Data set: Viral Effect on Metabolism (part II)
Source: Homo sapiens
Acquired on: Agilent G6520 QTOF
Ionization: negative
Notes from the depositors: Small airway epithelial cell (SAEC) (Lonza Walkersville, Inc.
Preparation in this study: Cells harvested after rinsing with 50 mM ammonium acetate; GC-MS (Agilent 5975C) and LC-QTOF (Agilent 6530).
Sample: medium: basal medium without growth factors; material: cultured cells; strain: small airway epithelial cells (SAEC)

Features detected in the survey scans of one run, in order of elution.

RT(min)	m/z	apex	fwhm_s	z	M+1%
19.21	364.025	2.4e3	10	-	-
19.23	380.000	2.8e3	11	-	-
19.25	216.051	3.4e3	9	-	-
19.25	368.999	2.7e3	12	-	-
19.25	172.062	2.2e3	10	-	-
19.25	325.021	1.1e3	48	-	-
19.26	196.061	1.4e3	9	-	-
19.26	419.269	1.2e3	30	-	-
19.30	271.083	1.0e3	39	-	-
19.31	249.024	2.6e3	34	-	-
19.31	391.251	1.4e3	80	-	-
19.33	1177.239	1.1e3	28	-	-
19.33	281.249	1.0e3	18	-	-
19.35	249.021	2.3e3	9	-	-
19.35	191.020	1.2e3	18	-	-
19.35	337.233	1.2e3	36	-	-
19.35	398.953	1.1e3	12	-	-
19.36	241.012	2.8e3	13	-	-
19.36	134.971	1.4e3	33	-	-
19.36	445.290	1.0e3	31	-	-
19.38	247.050	2.4e3	5	-	-
19.38	347.214	1.1e3	22	-	-
19.40	233.924	1.4e3	97	-	-
19.43	115.076	1.1e3	126	-	-
19.45	489.270	1.4e3	6	-	-
19.45	396.864	1.1e3	21	-	-
19.45	241.217	1.1e3	89	-	-
19.46	271.024	1.2e3	9	-	-
19.46	192.068	1.2e3	18	-	-
19.46	475.298	1.0e3	26	-	-
19.48	198.954	1.2e3	39	-	-
19.48	474.276	1.0e3	21	-	-
19.50	463.995	2.0e3	12	-	-
19.51	186.986	1.3e3	12	-	-
19.53	403.554	2.3e3	10	-	-
19.53	176.929	1.3e3	16	-	-
19.53	253.066	1.2e3	7	-	-
19.53	192.071	1.1e3	4	-	-
19.53	487.285	1.1e3	9	-	-
19.55	808.117	2.6e3	11	1	28
